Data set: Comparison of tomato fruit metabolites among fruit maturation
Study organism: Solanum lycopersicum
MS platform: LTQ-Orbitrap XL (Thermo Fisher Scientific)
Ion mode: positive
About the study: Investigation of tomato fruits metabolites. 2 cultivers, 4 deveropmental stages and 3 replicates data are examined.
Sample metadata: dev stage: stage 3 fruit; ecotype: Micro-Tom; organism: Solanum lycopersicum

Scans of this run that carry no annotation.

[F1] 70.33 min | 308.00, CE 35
strong (>30%): 289.93 281.75 299.32

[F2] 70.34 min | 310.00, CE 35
strong (>30%): 272.99 196.86 289.68 292.07 282.69

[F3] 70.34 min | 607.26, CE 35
strong (>30%): 606.83

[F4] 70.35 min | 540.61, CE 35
strong (>30%): 534.62
weak (<5%): 522.79 536.10 540.86 326.74 491.00

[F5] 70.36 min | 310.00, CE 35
strong (>30%): 291.73 268.33 295.95
medium (5-30%): 222.03 292.85 289.19 252.80

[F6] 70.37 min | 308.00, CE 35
strong (>30%): 289.71 290.89 205.86
medium (5-30%): 280.70

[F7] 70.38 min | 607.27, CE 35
strong (>30%): 606.85

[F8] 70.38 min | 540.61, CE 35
strong (>30%): 534.65
weak (<5%): 522.72 540.89 536.15 326.78

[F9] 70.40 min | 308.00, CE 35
strong (>30%): 107.04 279.76 290.69 266.78
medium (5-30%): 295.86 287.81 265.09 249.72

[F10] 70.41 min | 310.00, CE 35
strong (>30%): 281.74 289.14 292.00
medium (5-30%): 282.89 292.77
weak (<5%): 291.07

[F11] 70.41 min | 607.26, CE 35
strong (>30%): 606.90

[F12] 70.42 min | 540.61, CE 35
strong (>30%): 534.59
medium (5-30%): 522.86
weak (<5%): 540.92 536.25 326.85

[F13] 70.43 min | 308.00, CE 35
strong (>30%): 289.74
medium (5-30%): 249.89

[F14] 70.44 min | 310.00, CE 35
strong (>30%): 291.79
medium (5-30%): 300.74

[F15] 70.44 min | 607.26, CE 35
strong (>30%): 606.85

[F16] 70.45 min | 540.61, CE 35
strong (>30%): 534.58
medium (5-30%): 522.67
weak (<5%): 540.78 536.01 525.36 326.87

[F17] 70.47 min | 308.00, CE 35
strong (>30%): 290.73 272.09 289.80 287.70
medium (5-30%): 247.80

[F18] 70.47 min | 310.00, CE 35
strong (>30%): 267.77
medium (5-30%): 291.86

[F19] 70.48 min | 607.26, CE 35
strong (>30%): 606.85

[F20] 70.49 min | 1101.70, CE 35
strong (>30%): 665.92 664.90 1044.02 1084.10
medium (5-30%): 892.93 647.92 1043.40 892.00 646.87 859.75 485.83 971.04 485.02 874.97
weak (<5%): 745.65 1085.18 607.95 876.01 834.87 666.84 486.86 606.90 513.85 988.95

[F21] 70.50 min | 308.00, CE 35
strong (>30%): 279.74 290.87 287.35
medium (5-30%): 214.82 289.75

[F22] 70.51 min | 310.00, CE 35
strong (>30%): 291.93 289.83 251.78 267.86 282.33 208.79
medium (5-30%): 268.75 177.82

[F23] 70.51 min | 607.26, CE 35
strong (>30%): 606.87

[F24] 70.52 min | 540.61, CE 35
strong (>30%): 534.61
medium (5-30%): 522.68
weak (<5%): 540.83 326.88 536.00

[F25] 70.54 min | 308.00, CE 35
strong (>30%): 307.55

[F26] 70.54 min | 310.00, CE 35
strong (>30%): 289.04 292.70 267.16 267.81
medium (5-30%): 249.01 227.75

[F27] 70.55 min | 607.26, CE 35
strong (>30%): 606.88

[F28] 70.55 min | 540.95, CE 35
strong (>30%): 534.68
weak (<5%): 540.90 522.65 523.81

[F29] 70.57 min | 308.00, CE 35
strong (>30%): 290.72
medium (5-30%): 279.89

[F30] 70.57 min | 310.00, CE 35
strong (>30%): 291.77 263.73 280.34 292.73
medium (5-30%): 252.14 281.35
